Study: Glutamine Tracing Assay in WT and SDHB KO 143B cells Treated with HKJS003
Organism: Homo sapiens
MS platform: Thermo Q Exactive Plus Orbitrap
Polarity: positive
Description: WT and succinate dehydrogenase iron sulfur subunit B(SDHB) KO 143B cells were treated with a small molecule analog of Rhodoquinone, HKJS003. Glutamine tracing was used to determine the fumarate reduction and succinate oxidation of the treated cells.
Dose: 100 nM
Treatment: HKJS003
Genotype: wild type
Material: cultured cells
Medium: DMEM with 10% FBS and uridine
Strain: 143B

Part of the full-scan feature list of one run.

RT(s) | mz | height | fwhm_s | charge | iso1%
423 | 101.116 | 5.3e4 | 46 | - | -
423 | 158.165 | 5.2e4 | 33 | - | -
423 | 149.060 | 3.0e4 | 17 | - | -
423 | 147.162 | 2.8e4 | 13 | - | -
424 | 139.018 | 1.9e5 | 92 | - | -
424 | 82.066 | 9.9e4 | 14 | - | -
424 | 122.007 | 5.4e4 | 16 | - | -
424 | 120.973 | 5.2e4 | 10 | - | -
424 | 81.071 | 4.2e4 | 39 | - | -
424 | 221.075 | 4.0e4 | 46 | - | -
424 | 276.144 | 3.8e4 | 6 | - | -
424 | 212.033 | 3.7e4 | 9 | - | -
424 | 180.045 | 3.4e4 | 16 | - | -
424 | 168.102 | 3.0e4 | 7 | - | -
424 | 134.071 | 3.0e4 | 10 | - | -
426 | 125.038 | 1.5e5 | 33 | - | -
426 | 199.015 | 1.3e5 | 42 | - | -
426 | 203.223 | 9.5e4 | 66 | - | -
426 | 291.146 | 6.7e4 | 14 | - | -
426 | 139.988 | 4.6e4 | 22 | - | -
426 | 355.119 | 3.7e4 | 9 | - | -
426 | 361.198 | 3.6e4 | 10 | - | -
427 | 156.991 | 2.6e5 | 87 | - | -
427 | 157.989 | 2.0e5 | 84 | - | -
427 | 144.928 | 1.7e5 | 13 | - | -
427 | 141.051 | 9.4e4 | 29 | - | -
427 | 97.992 | 5.5e4 | 23 | - | -
427 | 186.944 | 4.9e4 | 9 | - | -
427 | 233.063 | 4.4e4 | 10 | - | -
427 | 113.060 | 3.7e4 | 30 | - | -
427 | 350.102 | 3.3e4 | 9 | - | -
427 | 280.163 | 3.2e4 | 20 | - | -
428 | 112.113 | 1.8e5 | 91 | - | -
428 | 74.095 | 1.1e5 | 14 | - | -
428 | 371.113 | 7.8e4 | 13 | - | -
428 | 162.092 | 6.6e4 | 16 | - | -
428 | 117.068 | 5.4e4 | 10 | - | -
428 | 103.039 | 5.0e4 | 12 | - | -
428 | 78.956 | 4.4e4 | 10 | - | -
428 | 708.511 | 3.9e4 | 16 | - | -
428 | 314.269 | 3.7e4 | 17 | - | -
428 | 344.134 | 3.3e4 | 9 | - | -
428 | 163.075 | 3.0e4 | 30 | - | -
430 | 151.035 | 1.1e5 | 84 | - | -
430 | 181.009 | 1.0e5 | 13 | - | -
430 | 177.051 | 9.0e4 | 12 | - | -
430 | 177.001 | 6.3e4 | 10 | - | -
430 | 277.117 | 5.7e4 | 29 | - | -
430 | 159.100 | 4.5e4 | 48 | - | -
430 | 131.156 | 4.0e4 | 30 | - | -
430 | 150.055 | 3.7e4 | 20 | - | -
431 | 255.196 | 5.5e4 | 30 | - | -
431 | 204.056 | 4.5e4 | 12 | - | -
431 | 190.050 | 4.4e4 | 27 | - | -
431 | 138.103 | 4.1e4 | 25 | - | -
431 | 131.165 | 3.5e4 | 13 | - | -
431 | 424.364 | 3.4e4 | 9 | - | -
431 | 536.374 | 3.4e4 | 25 | - | -
433 | 178.109 | 2.2e5 | 13 | - | -
433 | 163.110 | 1.2e5 | 13 | - | -
433 | 165.051 | 1.2e5 | 12 | - | -
433 | 256.119 | 9.8e4 | 10 | - | -
433 | 428.276 | 8.8e4 | 74 | - | -
433 | 244.129 | 7.6e4 | 14 | - | -
433 | 118.083 | 6.8e4 | 10 | - | -
433 | 130.164 | 5.9e4 | 36 | - | -
433 | 215.158 | 5.1e4 | 46 | - | -
433 | 436.343 | 3.9e4 | 12 | - | -
433 | 178.119 | 3.3e4 | 19 | - | -
434 | 174.089 | 7.0e4 | 12 | - | -
434 | 264.085 | 6.8e4 | 9 | - | -
434 | 162.100 | 5.0e4 | 12 | - | -
434 | 610.185 | 4.8e4 | 48 | - | -
434 | 241.216 | 3.1e4 | 20 | - | -
434 | 133.101 | 2.8e4 | 13 | - | -
436 | 203.053 | 5.2e5 | 17 | - | -
436 | 197.090 | 4.4e5 | 13 | 1 | 7
436 | 242.103 | 1.9e5 | 10 | - | -
436 | 179.106 | 1.6e5 | 14 | - | -
436 | 251.140 | 1.6e5 | 16 | - | -
436 | 213.124 | 1.4e5 | 17 | - | -
436 | 162.104 | 1.1e5 | 16 | - | -
436 | 292.036 | 7.8e4 | 17 | - | -
436 | 280.043 | 7.1e4 | 9 | - | -
436 | 257.154 | 6.3e4 | 14 | - | -
436 | 96.922 | 6.2e4 | 19 | - | -
436 | 243.109 | 5.8e4 | 16 | - | -
436 | 339.265 | 5.4e4 | 22 | - | -
436 | 213.064 | 5.2e4 | 9 | - | -
436 | 105.074 | 4.9e4 | 32 | - | -
436 | 87.045 | 4.3e4 | 32 | - | -
436 | 296.976 | 3.9e4 | 6 | - | -
436 | 138.907 | 3.6e4 | 12 | - | -
436 | 215.984 | 3.3e4 | 10 | - | -
436 | 167.082 | 3.1e4 | 14 | - | -
436 | 178.159 | 2.6e4 | 13 | - | -
437 | 385.129 | 1.9e5 | 12 | - | -
437 | 129.066 | 1.2e5 | 17 | - | -
437 | 225.991 | 8.6e4 | 10 | - | -
437 | 105.045 | 8.0e4 | 39 | - | -
437 | 219.072 | 6.4e4 | 7 | - | -
437 | 165.068 | 6.4e4 | 94 | - | -
437 | 219.027 | 5.9e4 | 12 | - | -
437 | 239.017 | 3.8e4 | 9 | - | -
437 | 218.140 | 3.7e4 | 7 | - | -
437 | 229.049 | 3.2e4 | 7 | - | -
439 | 210.017 | 4.2e5 | 12 | - | -
439 | 274.188 | 3.4e5 | 16 | 1 | 16
439 | 198.089 | 3.0e5 | 13 | - | -
439 | 80.948 | 2.8e5 | 25 | - | -
439 | 204.009 | 1.2e5 | 9 | - | -
439 | 88.113 | 1.2e5 | 128 | - | -
439 | 284.197 | 1.2e5 | 20 | - | -
439 | 82.946 | 9.3e4 | 36 | - | -
439 | 300.202 | 5.8e4 | 36 | - | -
439 | 118.091 | 5.6e4 | 23 | - | -
439 | 267.976 | 4.9e4 | 10 | - | -
439 | 282.041 | 4.1e4 | 6 | - | -
439 | 121.975 | 3.9e4 | 9 | - | -
439 | 417.377 | 3.0e4 | 19 | - | -
440 | 147.022 | 1.5e5 | 14 | - | -
440 | 112.076 | 1.3e5 | 29 | - | -
440 | 75.027 | 7.9e4 | 12 | - | -
440 | 130.154 | 6.1e4 | 48 | - | -
440 | 256.157 | 5.4e4 | 13 | - | -
440 | 532.440 | 4.5e4 | 14 | - | -
440 | 174.957 | 3.8e4 | 12 | - | -
440 | 100.040 | 3.2e4 | 13 | - | -
440 | 133.080 | 3.0e4 | 16 | - | -
442 | 74.024 | 1.2e5 | 14 | - | -
442 | 102.055 | 1.1e5 | 13 | - | -
442 | 414.178 | 6.0e4 | 9 | - | -
442 | 144.175 | 4.3e4 | 45 | - | -
442 | 167.051 | 4.3e4 | 7 | - | -
442 | 145.050 | 4.2e4 | 7 | - | -
442 | 210.113 | 3.3e4 | 33 | - | -
442 | 474.293 | 3.2e4 | 9 | - | -
442 | 137.108 | 2.9e4 | 20 | - | -
442 | 197.154 | 2.9e4 | 23 | - | -
442 | 184.133 | 2.8e4 | 10 | - | -
443 | 286.130 | 4.4e5 | 10 | - | -
443 | 291.022 | 3.3e5 | 10 | - | -
443 | 224.113 | 1.0e5 | 10 | - | -
443 | 349.108 | 9.9e4 | 9 | - | -
443 | 253.143 | 9.1e4 | 13 | - | -
443 | 279.119 | 8.4e4 | 10 | - | -
443 | 85.029 | 6.5e4 | 20 | - | -
443 | 208.120 | 5.1e4 | 10 | - | -
443 | 250.109 | 4.4e4 | 7 | - | -
443 | 268.119 | 4.0e4 | 7 | - | -
443 | 143.118 | 3.5e4 | 26 | - | -
443 | 152.082 | 3.4e4 | 23 | - | -
443 | 143.004 | 2.6e4 | 16 | - | -
444 | 148.097 | 3.1e5 | 16 | - | -
444 | 344.091 | 2.9e5 | 12 | 1 | 14
444 | 203.103 | 1.8e5 | 10 | - | -
444 | 205.069 | 1.8e5 | 12 | - | -
444 | 255.135 | 1.7e5 | 25 | - | -
444 | 143.045 | 1.3e5 | 7 | - | -
444 | 277.090 | 1.2e5 | 14 | - | -
444 | 246.181 | 9.3e4 | 14 | - | -
444 | 180.087 | 8.4e4 | 13 | - | -
444 | 294.066 | 7.5e4 | 16 | - | -
444 | 380.112 | 6.5e4 | 7 | - | -
444 | 285.014 | 6.3e4 | 7 | - | -
444 | 130.164 | 5.7e4 | 20 | - | -
444 | 348.980 | 5.6e4 | 7 | - | -
444 | 220.170 | 4.5e4 | 49 | - | -
444 | 400.244 | 4.0e4 | 16 | - | -
444 | 235.093 | 3.9e4 | 6 | - | -
444 | 91.095 | 3.7e4 | 27 | - | -
444 | 220.206 | 2.8e4 | 17 | - | -
446 | 98.985 | 2.5e5 | 12 | - | -
446 | 173.021 | 2.1e5 | 12 | - | -
446 | 292.116 | 2.1e5 | 9 | - | -
446 | 140.011 | 2.0e5 | 10 | - | -
446 | 300.166 | 1.8e5 | 12 | - | -
446 | 429.208 | 9.6e4 | 14 | - | -
446 | 209.104 | 7.0e4 | 12 | - | -
446 | 97.040 | 6.2e4 | 12 | - | -
446 | 108.081 | 5.3e4 | 56 | - | -
446 | 289.049 | 5.2e4 | 13 | - | -
446 | 325.035 | 4.9e4 | 12 | - | -
446 | 350.103 | 4.9e4 | 20 | - | -
446 | 209.117 | 4.3e4 | 10 | - | -
446 | 115.095 | 3.9e4 | 49 | - | -
446 | 269.248 | 3.9e4 | 41 | - | -
446 | 147.044 | 2.9e4 | 12 | - | -
447 | 204.087 | 2.1e5 | 19 | - | -
447 | 182.033 | 1.1e5 | 33 | - | -
447 | 406.132 | 8.1e4 | 14 | - | -
447 | 137.071 | 3.8e4 | 55 | - | -
447 | 368.426 | 3.2e4 | 10 | - | -
449 | 254.069 | 2.5e5 | 12 | - | -
449 | 74.095 | 1.1e5 | 39 | - | -
449 | 255.108 | 9.8e4 | 13 | - | -
449 | 216.087 | 8.2e4 | 9 | - | -
449 | 156.984 | 7.1e4 | 25 | - | -
449 | 142.948 | 4.7e4 | 10 | - | -
449 | 330.130 | 3.8e4 | 9 | - | -
